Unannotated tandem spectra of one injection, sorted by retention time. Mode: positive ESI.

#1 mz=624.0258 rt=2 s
393.9714 2
413.9749 1
455.9884 3
475.9925 2
477.9889 5
540.0045 11
541.0081 2
558.0163 4
622.0285 100
624.0303 2

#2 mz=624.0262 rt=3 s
331.9548 2
393.9708 3
413.9764 2
455.9877 2
475.9930 3
477.9871 4
540.0060 10
558.0150 4
622.0291 100
624.0304 2

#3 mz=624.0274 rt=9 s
393.9720 4
413.9773 3
415.9718 2
455.9881 3
475.9937 4
477.9897 7
540.0057 13
558.0159 5
622.0287 100
624.0300 2

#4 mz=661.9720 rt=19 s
306.8453 7
370.9635 14
415.9702 10
504.7913 10
518.7405 9
540.0114 14
558.0388 12
614.3287 11
622.0283 100
622.1393 10

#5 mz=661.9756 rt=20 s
324.9601 10
333.3658 9
334.8997 9
378.9802 12
411.9850 11
466.9843 10
475.9911 9
539.9956 14
622.0292 100
622.3091 10

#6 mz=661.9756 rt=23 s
172.9808 10
393.9592 10
404.8758 12
411.8153 14
508.8961 9
540.0022 12
542.7250 9
621.7831 13
622.0322 100
622.4626 10

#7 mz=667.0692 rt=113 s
371.9793 5
418.8182 6
457.2258 6
539.2059 5
541.0146 7
621.2930 6
622.0280 100
622.0990 21
623.0304 17
624.0275 12

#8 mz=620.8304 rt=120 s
351.9590 12
393.9700 26
413.9760 11
415.9698 14
455.9872 20
475.9906 27
477.9888 35
540.0056 100
541.0054 11
558.0162 25

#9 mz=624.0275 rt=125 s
331.9540 2
393.9712 4
415.9731 2
455.9868 4
475.9943 3
477.9891 7
540.0055 15
558.0165 5
622.0286 100
624.0310 2

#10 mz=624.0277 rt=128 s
393.9723 2
413.9767 2
415.9695 2
455.9863 2
477.9880 3
540.0045 12
541.0085 2
558.0114 4
622.0295 100
624.0305 2

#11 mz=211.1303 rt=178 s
118.0612 32
132.9610 25
140.0465 28
150.0632 27
153.1950 29
167.0648 50
168.0811 24
184.0855 93
194.0726 57
195.0841 100

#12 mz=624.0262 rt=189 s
331.9550 2
393.9710 3
415.9730 2
455.9880 2
475.9907 3
477.9879 5
540.0051 11
558.0195 5
622.0286 100
624.0313 3

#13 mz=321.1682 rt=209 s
187.1229 10
188.2153 12
248.1046 42
249.1124 15
261.1314 10
290.1099 10
291.1622 100
292.1634 11
303.1634 30
321.1713 30

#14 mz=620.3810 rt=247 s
331.9538 17
393.9721 23
413.9767 17
415.9724 19
455.9872 24
475.9963 29
477.9895 41
540.0052 100
541.0135 12
558.0157 32

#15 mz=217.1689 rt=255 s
119.0629 39
132.0674 100
132.9641 28
133.0791 34
135.1252 30
145.0762 67
161.1169 28
168.7961 29
173.1120 37
215.1563 28

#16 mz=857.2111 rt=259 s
113.9131 1
142.0780 1
195.8008 1
203.1433 3
219.1762 100
220.1786 23
314.9662 1
540.0151 1
622.0256 18
623.0320 3

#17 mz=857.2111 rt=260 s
72.0852 3
212.7734 3
219.1756 100
220.1786 25
220.2401 3
221.1796 6
622.0278 36
623.0382 7
624.0255 3
638.7780 3

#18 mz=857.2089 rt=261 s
203.1559 7
219.1766 100
220.1786 25
537.9330 7
622.0375 12
622.0970 8
623.0396 12
688.6247 8
729.2458 7
733.9143 8

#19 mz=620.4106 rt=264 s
292.9193 10
393.9723 19
413.9802 14
415.9745 15
455.9883 30
475.9900 23
477.9897 42
540.0051 100
541.0096 17
558.0178 24

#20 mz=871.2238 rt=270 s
208.0286 3
218.1661 3
233.1911 100
233.2414 3
234.1949 17
235.1993 5
371.9338 3
465.1521 3
622.0232 10
739.7925 4

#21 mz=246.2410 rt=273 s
109.0257 12
109.0672 11
151.1151 11
169.0959 12
184.2048 11
202.2128 13
209.9316 11
228.2342 11
244.2077 15
246.2429 100

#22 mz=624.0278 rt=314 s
331.9533 3
393.9728 3
413.9767 2
455.9850 3
477.9898 6
540.0062 12
541.0017 3
558.0137 5
622.0288 100
624.0339 3

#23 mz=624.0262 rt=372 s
393.9763 3
413.9786 3
415.9745 2
455.9851 3
475.9924 3
477.9891 7
540.0040 11
541.0054 2
558.0147 3
622.0281 100

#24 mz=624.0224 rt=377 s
309.9596 2
393.9726 4
415.9713 4
455.9862 2
475.9922 3
477.9882 7
540.0071 13
541.0123 3
558.0130 6
622.0303 100

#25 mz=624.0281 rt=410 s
331.9521 2
351.9573 2
393.9676 2
455.9889 3
475.9883 2
477.9908 7
540.0060 13
558.0178 3
622.0302 100
624.0303 2

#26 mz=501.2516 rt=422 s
182.9656 10
201.0894 7
205.1221 8
223.0755 11
249.8991 8
304.9817 8
338.9691 8
484.1088 10
498.1707 8
501.2578 100

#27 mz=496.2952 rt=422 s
104.9917 18
141.0666 39
156.9267 17
159.0772 80
163.1097 21
201.0897 100
262.9777 19
308.1291 18
325.1439 18
367.1512 16

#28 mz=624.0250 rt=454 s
274.9300 2
393.9764 4
395.9706 3
415.9750 2
455.9869 3
476.0005 3
477.9849 4
540.0040 12
558.0171 5
622.0288 100

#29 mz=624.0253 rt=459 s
371.9746 3
393.9732 4
413.9767 4
455.9866 4
475.9925 5
477.9919 6
540.0046 18
541.0063 3
558.0189 6
622.0288 100

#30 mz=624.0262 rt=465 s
186.9651 2
351.9634 3
393.9740 2
413.9810 4
455.9896 5
478.9790 3
540.0042 11
541.0129 3
558.0138 4
622.0291 100

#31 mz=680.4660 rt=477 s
268.9968 28
439.1967 47
495.2625 76
496.2731 27
551.3278 45
552.3264 23
607.3926 100
608.3954 20
663.4500 54
664.4605 23

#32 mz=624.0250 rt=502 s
331.9534 3
351.9664 3
393.9632 5
413.9734 4
455.9875 3
475.9987 5
477.9825 6
540.0084 17
558.0211 7
622.0279 100

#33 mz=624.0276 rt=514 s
228.9856 4
268.9913 4
393.9727 3
413.9720 3
415.9724 3
475.9962 4
477.9900 3
540.0108 13
558.0193 6
622.0289 100

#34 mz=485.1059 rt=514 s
186.9948 11
209.0474 12
223.0628 14
226.0488 11
282.0477 14
283.0512 11
300.0630 14
302.0564 10
357.0763 11
485.1113 100

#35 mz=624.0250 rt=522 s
228.9850 4
351.9552 7
413.9740 4
415.9709 5
455.9834 5
475.9908 6
540.0035 12
558.0072 5
622.0294 100
624.0277 5

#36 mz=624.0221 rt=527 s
228.9823 4
246.9783 3
268.9977 7
393.9666 3
413.9886 4
477.9855 3
540.0037 12
542.0276 3
558.0139 4
622.0305 100

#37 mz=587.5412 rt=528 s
228.9990 7
262.9826 7
311.3562 7
340.9397 9
342.8221 6
354.0242 6
542.8801 6
585.5271 7
585.5671 6
587.5452 100

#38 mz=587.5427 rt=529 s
176.9825 10
262.9844 11
302.8723 8
320.9236 8
348.9317 8
355.9423 8
378.3396 9
459.3646 8
585.3750 7
587.5483 100

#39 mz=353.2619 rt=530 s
100.0753 14
104.9923 100
184.8910 14
186.9966 36
212.2406 14
214.0522 14
226.8977 14
269.0001 22
269.2079 16
270.9137 16

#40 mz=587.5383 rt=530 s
104.9900 66
129.9928 57
228.9911 67
262.9859 100
264.9624 61
300.9193 61
344.9842 77
358.1443 58
442.7807 61
518.4351 58

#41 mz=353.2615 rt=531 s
104.9931 100
111.9503 8
129.9837 8
135.1164 17
139.1144 12
184.8875 9
186.9962 39
238.1004 8
246.9099 8
268.9953 8

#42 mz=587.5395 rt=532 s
104.9963 62
186.9995 95
197.2202 67
228.9798 85
254.9896 59
299.0800 59
344.9876 100
357.1440 80
399.1765 59
585.5412 66

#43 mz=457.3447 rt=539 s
104.9942 10
129.9886 17
187.0201 11
211.9856 20
248.0985 9
343.1979 11
376.9561 10
378.1461 10
455.3272 9
457.3487 100

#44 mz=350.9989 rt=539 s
59.9226 12
104.9912 100
105.9982 11
173.1281 11
184.8887 37
186.9960 46
207.8793 11
226.8885 12
269.0014 24
307.1426 13

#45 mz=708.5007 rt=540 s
186.9976 21
439.2060 35
440.2079 22
495.2652 85
551.3298 100
552.3293 30
607.3928 79
608.3922 37
663.4495 41
664.4473 48

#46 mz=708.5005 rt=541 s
439.2030 19
495.2656 70
496.2656 23
551.3286 100
552.3321 31
553.3382 17
607.3917 100
608.3947 66
663.4536 50
664.4553 35

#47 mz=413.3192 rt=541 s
71.9149 10
102.0764 10
159.1518 10
184.8974 12
201.0135 10
224.9725 11
255.7232 10
279.9820 10
295.0423 10
413.3212 100

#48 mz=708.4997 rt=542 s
439.2014 16
495.2662 86
496.2690 32
551.3271 74
552.3352 35
607.3892 100
608.3904 33
663.4553 76
664.4595 28
665.4568 13

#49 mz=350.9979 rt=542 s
95.0822 8
99.9699 9
104.9914 100
105.0391 7
119.0577 8
184.8887 20
184.9813 8
186.9962 43
268.9981 13
283.2694 8

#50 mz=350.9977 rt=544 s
104.9923 79
107.0111 14
107.0934 14
156.1784 13
184.8919 70
184.9799 13
186.9975 100
188.0007 13
268.9987 13
270.0028 17

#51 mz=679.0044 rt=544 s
104.9942 24
186.9954 36
268.9990 51
495.2671 94
551.3273 100
552.3275 34
607.3914 75
608.3954 22
663.4537 87
664.4587 35

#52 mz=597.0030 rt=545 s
104.9919 19
184.8908 25
186.9965 100
268.9977 50
270.0243 14
287.8597 15
310.3109 29
311.3162 25
348.8973 25
385.8886 15

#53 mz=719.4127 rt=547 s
159.0993 4
182.8047 4
188.0032 5
228.9850 6
268.9977 5
307.1358 8
308.1333 7
392.9896 5
474.1974 5
719.4202 100

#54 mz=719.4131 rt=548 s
129.9907 4
141.0657 5
228.9880 12
268.9969 4
308.1376 5
309.9585 4
393.0054 5
441.2350 7
473.1909 4
719.4235 100

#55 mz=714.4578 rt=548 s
159.0776 80
160.0767 35
163.1075 34
307.1277 100
308.1350 57
325.1459 54
363.1966 29
473.1938 99
474.2011 43
498.2807 32

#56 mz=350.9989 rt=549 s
104.9925 74
106.0000 9
129.9861 6
151.9700 7
184.8895 25
185.8877 11
186.9971 100
225.8866 7
269.0008 12
334.0944 6

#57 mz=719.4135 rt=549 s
68.0146 17
228.9874 74
266.8974 24
269.0033 29
307.1221 22
348.9023 19
354.9454 18
365.8131 17
392.9892 21
719.4189 100

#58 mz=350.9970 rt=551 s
67.9556 8
104.8659 9
104.9920 100
105.9951 10
130.1334 9
184.8888 45
184.9207 10
186.9961 53
269.0051 20
339.0847 9

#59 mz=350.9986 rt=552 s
53.0560 12
104.9925 100
105.9934 14
123.0086 12
137.1279 12
165.1250 12
184.8918 56
186.9975 86
269.0030 19
349.2106 13

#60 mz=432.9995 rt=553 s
104.9919 100
105.9930 19
184.8919 20
186.9973 72
187.0277 9
187.9995 16
247.8982 9
268.9999 38
371.1645 10
374.1932 8

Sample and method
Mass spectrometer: impact
Preparation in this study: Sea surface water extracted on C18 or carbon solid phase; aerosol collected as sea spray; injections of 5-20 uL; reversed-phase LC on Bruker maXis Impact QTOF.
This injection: material: sea surface water; extract: carbon solid-phase filter; method: injection 20 uL
Study: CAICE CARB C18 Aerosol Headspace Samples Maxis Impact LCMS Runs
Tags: CAICE
